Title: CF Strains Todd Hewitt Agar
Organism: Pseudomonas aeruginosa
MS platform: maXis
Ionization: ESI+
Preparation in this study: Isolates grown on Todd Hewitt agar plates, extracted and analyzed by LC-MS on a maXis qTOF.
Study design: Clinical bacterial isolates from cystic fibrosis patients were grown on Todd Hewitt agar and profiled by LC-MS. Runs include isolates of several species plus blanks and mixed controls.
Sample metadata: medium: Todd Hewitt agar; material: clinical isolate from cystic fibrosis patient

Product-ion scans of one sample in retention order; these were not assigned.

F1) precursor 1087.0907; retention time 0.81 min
924.018 110
923.214 69
923.015 370
922.465 46
922.011 999
921.453 59
819.495 70
166.085 231

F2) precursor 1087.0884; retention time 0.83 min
926.555 46
925.025 80
923.013 392
922.197 51
922.010 999
875.490 72
624.130 67
416.160 72
310.133 54
166.085 210

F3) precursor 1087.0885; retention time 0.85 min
1051.132 54
924.014 70
923.013 303
922.118 83
922.012 999
921.481 51
561.659 51
511.217 46
188.068 54
166.086 158

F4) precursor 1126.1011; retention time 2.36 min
944.996 87
943.998 121
923.017 90
922.092 88
922.007 502
890.257 82
889.089 107
862.253 136
838.106 114
819.103 100
800.964 87
792.715 111
734.556 119
609.294 90
583.315 78
526.202 83
494.265 77
456.155 94
387.184 87
256.107 92
227.081 100
211.138 121
206.097 128
205.098 999
203.048 90
189.073 133
188.071 895
146.063 95

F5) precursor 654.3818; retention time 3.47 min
652.358 107
441.229 134
440.247 117
428.258 390
427.255 999
409.277 105
381.284 120
330.199 311
315.171 214
314.168 341
311.218 109
310.210 255
308.194 122
246.119 255
245.114 822
244.128 758
229.151 158
227.101 157
217.130 178
213.159 214
211.141 346
200.139 314
197.125 215
185.165 124
185.131 107
169.132 456
136.076 135
86.095 105

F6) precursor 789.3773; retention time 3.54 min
789.380 245
785.416 89
629.277 91
576.340 121
545.249 78
527.282 71
505.249 123
504.242 206
464.221 89
463.211 136
435.220 155
415.220 105
350.135 119
333.126 90
332.167 89
328.166 232
327.167 999
245.109 123
244.128 396
242.937 72
230.119 94
229.153 242
213.108 88
212.102 739
201.124 126
167.082 82
136.075 136
120.078 87

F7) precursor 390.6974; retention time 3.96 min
388.202 217
382.175 409
366.158 367
358.180 265
355.184 217
344.179 999
318.163 249
285.122 255
267.114 399
265.169 217
245.128 440
229.150 297
229.114 297
227.101 514
225.100 367
222.092 220
217.133 252
214.106 230
212.150 271
199.109 252
198.042 220
188.072 220
175.064 223
173.098 233
171.116 412
170.043 380
149.021 303
143.118 440

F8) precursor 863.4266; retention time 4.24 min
863.428 999
828.371 104
790.406 121
788.402 164
698.406 111
695.334 136
641.322 409
560.253 121
549.270 111
548.274 318
542.268 161
526.277 128
473.241 131
370.206 141
360.190 114
340.125 124
326.169 315
316.162 126
266.154 116
249.086 106
230.155 151
230.111 224
227.095 106
189.085 111
171.148 108
146.082 104
120.082 142
116.064 103

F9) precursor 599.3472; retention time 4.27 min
527.282 100
508.267 97
497.314 79
487.200 81
460.278 64
459.211 83
444.243 199
420.249 89
397.229 66
395.265 137
365.208 82
362.197 74
361.195 300
360.191 999
309.152 75
297.202 67
296.194 80
264.137 92
263.138 554
245.122 109
232.881 83
230.115 202
229.149 142
227.102 66
217.129 124
216.144 82
197.126 93
187.138 69

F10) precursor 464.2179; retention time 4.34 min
464.219 469
457.714 105
440.259 99
433.209 97
432.204 112
420.160 99
414.679 172
408.678 155
408.178 372
407.674 999
373.180 114
359.153 193
358.136 121
355.151 97
350.130 96
333.141 114
312.175 164
304.101 105
293.187 102
286.012 102
243.886 100
219.050 108
212.158 97
182.130 97
155.117 109
141.096 167
136.074 149
116.068 126

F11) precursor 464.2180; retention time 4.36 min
464.220 232
441.678 87
441.210 117
432.680 74
430.858 105
414.675 77
408.675 152
408.179 329
407.673 999
407.188 113
398.666 90
398.167 74
358.138 258
351.992 77
349.145 87
342.075 76
336.655 75
334.652 78
333.667 80
333.159 86
259.156 73
229.157 77
217.136 77
212.106 78
211.143 110
196.142 73
132.106 75
104.052 77

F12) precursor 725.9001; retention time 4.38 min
646.343 70
626.376 110
625.373 138
624.506 70
624.442 98
624.371 352
607.340 72
606.356 174
584.331 74
583.322 269
526.317 114
525.297 119
508.271 68
486.269 85
471.731 91
455.265 137
427.249 100
395.264 79
373.171 77
355.164 104
347.112 77
247.121 112
246.116 94
245.113 999
205.084 66
197.130 82
159.111 86
119.047 66

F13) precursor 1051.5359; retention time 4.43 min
1051.548 193
1016.519 85
1015.519 163
997.526 203
968.521 52
931.494 56
893.540 60
890.472 91
889.478 161
855.419 51
843.952 57
753.654 52
671.391 61
628.353 141
627.349 199
605.289 63
400.207 83
384.231 468
383.227 999
366.129 51
355.155 52
353.430 54
262.879 65
229.154 87
213.141 50
175.035 57
166.166 55
84.083 73

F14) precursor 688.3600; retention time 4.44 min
609.332 97
594.325 62
560.299 55
556.982 58
533.771 53
517.749 56
471.271 53
441.236 61
429.177 54
408.712 55
399.210 58
395.166 55
365.216 143
360.190 94
245.126 53
238.856 55
231.116 177
230.113 999
214.088 82
213.085 83
209.132 61
195.992 61
193.799 74
183.154 61
181.102 55
172.120 62
133.058 53
75.035 66

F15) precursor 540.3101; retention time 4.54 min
492.306 231
429.712 181
420.723 194
410.776 181
360.187 999
348.180 168
347.101 189
329.112 165
327.206 199
297.185 165
263.139 745
244.119 186
242.148 168
230.162 236
213.121 176
200.140 805
200.115 197
197.127 378
183.138 173
183.108 299
173.126 178
170.079 173
169.134 163
169.005 186
168.083 163
155.118 176
111.078 165
87.108 170

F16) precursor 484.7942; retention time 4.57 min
478.302 497
474.280 250
473.274 885
468.322 271
399.260 295
397.245 999
395.264 286
379.233 271
376.215 493
369.245 280
343.185 331
342.180 623
300.187 259
299.180 244
298.175 608
297.687 518
297.186 575
296.191 352
279.165 406
218.144 238
217.137 518
201.122 307
199.106 358
197.126 316
171.145 286
132.101 734
120.082 782
86.098 313

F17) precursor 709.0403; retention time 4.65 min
707.367 138
650.549 134
647.283 146
634.325 174
633.664 124
632.986 136
600.663 134
583.333 168
565.798 122
560.623 122
530.812 142
515.972 138
493.279 120
463.093 150
455.267 155
426.048 144
425.713 134
425.209 140
344.215 120
325.179 132
245.158 164
245.116 249
229.148 134
228.134 598
202.149 134
201.142 343
200.138 999
86.097 227

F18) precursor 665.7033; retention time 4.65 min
603.795 200
603.290 206
584.326 157
583.327 179
583.318 190
564.824 159
524.738 150
522.963 146
499.835 144
474.793 152
472.282 148
425.705 255
425.255 161
425.213 396
415.744 264
415.226 212
414.215 165
402.761 142
344.701 144
342.176 167
341.189 204
245.111 999
229.206 159
228.102 159
227.110 163
212.147 157
184.153 150
183.154 171

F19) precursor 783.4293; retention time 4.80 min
697.979 136
684.422 123
639.280 132
619.616 144
602.330 123
583.319 372
575.714 134
550.683 140
486.323 125
473.321 132
464.243 140
456.264 177
406.712 130
397.321 125
362.221 132
346.190 125
345.187 150
344.180 999
344.092 154
315.185 140
306.139 134
270.206 123
229.153 142
228.136 132
228.112 138
227.104 171
197.123 142
77.080 136

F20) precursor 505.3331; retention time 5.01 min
505.330 999
461.682 64
440.168 72
411.267 78
411.159 65
375.057 67
368.209 82
357.008 63
350.956 68
346.720 72
340.980 63
339.210 64
321.945 86
312.949 76
310.240 64
303.169 63
288.972 97
285.055 64
283.158 71
274.143 68
249.097 73
227.033 63
213.127 67
189.003 77
187.021 81
124.126 78
120.080 86
119.054 76

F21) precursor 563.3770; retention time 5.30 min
563.377 999
448.141 109
413.270 60
405.043 61
395.454 96
387.877 66
384.077 62
381.137 61
370.142 73
368.003 57
335.107 71
329.119 65
325.953 121
313.273 54
310.167 53
308.024 60
286.891 58
281.986 61
268.837 78
228.113 61
207.070 80
201.008 66
187.084 96
183.122 57
151.007 75
135.033 66
90.985 71
86.100 87

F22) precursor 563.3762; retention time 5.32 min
563.377 999
555.693 65
468.233 85
460.893 61
460.172 76
437.129 83
433.020 61
418.951 67
415.998 98
409.038 83
397.093 62
396.922 98
378.128 60
373.988 77
367.828 87
367.020 62
365.133 69
341.040 90
296.150 88
294.947 69
264.930 110
263.941 83
247.098 83
245.125 87
232.948 75
198.124 84
151.049 61
147.049 72

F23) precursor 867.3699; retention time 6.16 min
455.168 118
454.171 316
453.166 999

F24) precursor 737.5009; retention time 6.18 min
737.502 999
733.553 98
685.043 98
648.999 115
616.676 149
610.314 102
579.154 98
565.227 107
553.010 107
534.924 98
438.930 111
437.190 400
428.934 100
382.983 124
382.096 132
367.259 121
365.235 115
332.166 111
322.913 119
307.139 132
228.178 115
183.035 113
181.008 96
174.874 109
149.011 104
119.080 138
110.043 115
86.098 115

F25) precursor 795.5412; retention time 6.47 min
795.539 999
758.990 87
739.450 102
709.064 81
707.869 89
701.999 83
681.946 81
661.001 81
640.147 108
631.131 128
593.819 102
588.753 91
560.920 124
551.506 77
545.152 118
542.843 102
522.782 85
512.083 83
439.055 130
436.132 89
435.211 133
409.134 99
404.351 143
390.925 112
308.021 108
295.039 118
130.998 85
115.034 116

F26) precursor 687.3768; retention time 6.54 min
661.356 42
646.328 41
595.326 70
413.257 43
411.193 99
410.189 328
409.467 47
409.188 999
396.166 44
357.169 49
354.165 55
353.160 218
353.119 49
335.151 260
318.151 42
193.224 50
64.922 51

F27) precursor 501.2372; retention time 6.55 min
484.331 75
410.190 277
409.234 73
409.188 661
395.177 83
383.099 73
363.020 86
356.174 113
355.177 75
354.167 194
353.163 386
350.077 80
337.166 118
336.154 78
335.152 999
335.067 75
331.355 104
323.034 102
319.144 110
317.141 245
310.020 113
304.188 83
301.179 73
261.071 75
221.096 86
217.813 80
206.039 76
202.103 99

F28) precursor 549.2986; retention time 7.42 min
547.371 108
546.508 100
494.251 144
492.269 108
488.259 98
476.211 117
475.201 98
441.186 100
437.220 112
412.171 123
410.880 119
388.147 133
384.232 148
381.179 106
380.170 352
379.168 999
340.878 114
334.245 114
319.215 135
301.148 110
269.117 114
234.114 100
215.103 210
188.067 139
149.020 121
138.130 110
104.993 148
91.052 104

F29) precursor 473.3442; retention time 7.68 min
473.346 999
470.356 90
455.319 99
451.433 57
449.505 106
429.300 134
415.309 118
415.188 64
411.147 111
386.895 80
362.172 85
337.199 78
323.234 158
282.981 92
276.991 75
271.919 151
228.130 97
213.156 115
204.922 139
192.986 160
180.076 104
175.145 108
167.021 134
124.020 137
121.099 165
109.100 141

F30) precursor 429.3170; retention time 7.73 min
429.317 999
427.514 78
425.958 112
372.179 44
371.172 76
357.225 65
345.159 47
343.175 75
340.074 50
335.165 51
331.101 78
329.234 86
327.080 64
324.321 135
311.326 54
311.288 96
300.944 65
289.056 121
288.985 53
260.965 103
244.996 67
244.903 86
243.018 62
213.051 87
165.125 100
131.009 112
90.974 90
90.870 54

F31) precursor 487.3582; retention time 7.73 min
487.355 999
473.265 125
427.194 118
424.011 106
411.106 99
397.155 132
382.283 104
379.954 149
379.927 113
338.028 111
332.024 106
324.039 161
314.163 142
277.149 132
274.103 128
257.734 154
251.092 106
249.152 142
246.113 94
237.104 139
235.940 109
197.131 106
195.099 97
189.164 97
184.955 99
175.111 92
119.095 203
111.042 156

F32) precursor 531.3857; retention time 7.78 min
531.386 999
474.226 136
471.135 151
393.897 123
379.229 155
355.330 119
351.012 158
344.812 127
337.184 123
319.225 112
317.208 134
308.268 119
294.936 121
253.140 114
239.144 110
231.076 114
228.981 140
226.937 127
225.072 108
205.064 114
177.112 130
175.026 125
145.026 125
121.916 117
120.086 121
107.971 127
101.061 153
97.064 155

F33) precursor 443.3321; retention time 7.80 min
443.333 999
441.415 67
437.115 55
402.194 49
399.238 51
373.214 49
343.219 90
338.305 65
305.816 113
288.914 44
254.147 109
227.200 58
218.065 84
204.930 81
185.133 114
178.983 81
177.084 113
167.000 70
163.069 95
162.126 58
135.000 84
133.088 76
115.032 69
103.081 69

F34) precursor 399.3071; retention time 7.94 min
399.306 999
382.112 133
379.315 106
365.231 93
359.404 60
353.179 97
341.262 40
329.198 115
326.250 99
311.284 115
299.257 99
296.295 115
283.258 106
251.010 93
248.074 86
180.949 82
137.022 128
97.064 172
87.043 128

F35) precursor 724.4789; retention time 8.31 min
721.429 140
705.178 119
687.444 204
686.432 519
685.437 999
682.973 132
663.445 128
663.102 149
640.070 128
605.285 121
552.318 113
535.940 111
450.010 125
446.971 115
359.155 113
356.985 121
330.179 149
307.187 119
291.206 138
282.069 115
269.864 108
253.950 115
217.176 134
211.091 123
208.213 172
177.105 128
153.051 138
131.057 111

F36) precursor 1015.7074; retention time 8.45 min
771.521 98
691.980 71
689.566 78
687.449 138
686.849 71
686.439 690
685.519 110
685.434 999
685.237 68
673.778 71
645.923 70
625.121 93
537.543 68
535.986 68
526.205 70
519.258 132
491.317 68
429.790 67
403.212 70
379.207 78
355.417 71
355.289 79
354.277 85
353.273 82
330.064 89
327.145 73
291.878 118
130.982 76

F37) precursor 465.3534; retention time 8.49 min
465.354 999
463.290 64
453.759 108
448.397 73
413.241 57
369.357 66
369.239 67
368.347 145
355.203 100
354.232 51
353.230 137
340.415 67
331.127 88
311.283 71
283.982 88
266.190 91
261.864 111
242.953 52
225.039 93
201.013 100
199.098 67
199.025 66
193.088 54
169.046 89
163.016 69
123.111 115
116.053 95
85.063 81

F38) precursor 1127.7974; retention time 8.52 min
862.381 44
467.360 118
466.360 365
465.355 999
465.299 57
431.135 49

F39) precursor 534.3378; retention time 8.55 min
534.342 999
532.383 104
531.391 96
519.288 84
497.275 90
475.300 80
423.220 164
422.214 151
421.804 90
406.143 127
363.167 237
362.797 141
362.373 82
356.201 94
351.053 123
348.105 76
338.119 84
327.307 115
307.107 123
306.098 121
304.951 70
278.170 188
223.093 125
222.103 125
213.074 70
202.026 70
184.893 76
179.026 113

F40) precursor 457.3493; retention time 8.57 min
457.348 999
455.344 88
442.418 77
402.298 44
391.129 84
373.164 130
295.226 90
277.214 100
263.159 150
245.148 56
243.039 69
231.019 96
218.218 65
187.059 65
184.882 115
157.176 81
155.037 88

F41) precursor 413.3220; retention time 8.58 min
413.321 999
370.244 77
369.250 96
366.817 120
354.922 59
337.706 104
328.087 67
327.073 94
300.265 53
263.162 98
237.184 96
199.090 96
185.079 96
109.065 80
107.085 149

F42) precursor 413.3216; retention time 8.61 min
413.323 999
411.340 54
371.159 65
361.185 58
357.139 51
355.214 82
352.362 66
301.234 58
301.144 82
300.148 58
289.817 70
287.193 54
281.849 79
253.086 62
252.906 55
242.281 92
242.157 79
220.175 85
172.052 79
149.132 85
147.047 51
143.094 95
136.929 70
97.062 74
84.081 82
81.070 100
80.959 73

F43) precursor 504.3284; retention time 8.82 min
504.326 999
502.493 115
462.999 96
457.273 96
448.259 97
445.318 191
444.305 602
442.286 126
392.201 197
390.253 101
332.180 242
332.094 105
305.182 155
254.138 290
252.121 197
236.126 260
234.113 179
227.138 114
218.119 191
216.144 101
216.100 164
208.130 99
191.130 97
190.123 207
180.138 114
162.852 96
162.129 124
149.052 119

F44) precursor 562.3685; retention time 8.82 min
562.363 999
560.313 122
559.388 298
551.898 99
551.394 93
522.305 131
507.293 99
504.362 92
502.342 97
448.271 92
445.233 99
384.970 138
315.956 110
302.865 140
299.123 111
280.109 102
272.191 97
254.135 110
243.127 129
232.135 113
210.112 104
188.099 102
177.115 101
152.096 92
144.080 115
140.069 131
133.086 126
131.087 133

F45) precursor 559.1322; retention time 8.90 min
559.130 999
557.382 86
557.339 112
550.315 78
545.388 96
490.251 78
488.707 82
443.134 81
413.322 81
373.096 78
356.077 115
335.194 76
302.083 96
287.005 95
284.810 86
245.930 86
243.117 82
225.059 92
224.095 121
224.060 107
221.120 89
205.129 89
199.163 84
192.948 106
177.111 118
158.089 101
132.982 92
125.062 92

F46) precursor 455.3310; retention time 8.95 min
455.332 999
452.333 91
436.222 62
414.256 110
401.187 108
400.263 94
399.242 146
382.244 135
375.049 98
369.143 82
353.295 79
329.061 101
315.253 106
310.313 79
309.169 86
283.081 77
270.240 135
248.942 101
246.773 142
211.120 135
205.086 98
199.098 91
188.064 70
181.048 86
155.085 101
114.087 120
109.104 122
109.065 144

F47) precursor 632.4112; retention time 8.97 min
632.415 999
629.422 248
614.405 114
588.530 119
573.404 166
572.395 179
556.976 153
521.287 155
520.288 278
502.280 175
463.230 142
461.273 395
446.315 119
388.139 117
381.187 116
373.230 119
361.155 190
352.981 112
339.202 116
331.212 142
301.206 164
290.136 127
275.094 112
270.106 114
256.826 117
243.095 129
157.089 140
100.080 129

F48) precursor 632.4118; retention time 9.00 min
632.413 999
629.419 166
575.996 145
573.396 303
572.392 213
572.271 135
537.188 177
521.278 164
520.295 203
460.269 207
441.428 143
357.146 139
348.143 126
347.142 128
312.323 149
302.227 145
295.182 141
290.137 122
280.305 128
275.091 141
269.211 122
262.144 128
214.111 141
196.125 169
195.055 122
157.039 132
97.099 135
87.047 130

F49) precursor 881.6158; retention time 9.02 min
881.619 999
879.502 96
762.503 88
739.444 97
734.167 88
686.441 90
633.234 123
626.947 87
578.521 157
537.382 85
522.982 92
519.007 108
474.317 92
465.384 85
435.276 90
308.184 85
277.169 112
270.246 112
235.168 133
218.106 85
218.071 88
217.103 115
216.913 96
215.128 117
177.105 124
150.056 87
133.104 142
89.060 88

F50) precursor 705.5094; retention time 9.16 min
705.514 999
703.446 77
645.439 52
607.389 75
602.605 46
575.510 78
495.265 78
454.306 46
439.201 56
349.186 50
337.857 48
337.170 46
330.126 49
315.095 48
311.165 46
278.160 59
247.161 50
229.153 54
224.098 50
195.007 89
184.888 58
184.075 55
183.063 51
178.166 55
172.969 62
151.071 47
114.132 66
111.082 56

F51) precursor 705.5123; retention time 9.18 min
705.510 999
703.771 92
703.441 185
703.338 92
644.416 90
643.476 109
607.440 90
607.379 192
551.324 140
537.340 90
496.252 86
479.314 102
437.411 112
365.137 99
363.214 93
361.299 124
358.064 88
357.335 85
346.158 97
343.699 102
337.152 93
308.146 97
299.154 102
273.110 85
233.178 111
215.000 100
155.112 85
119.997 90
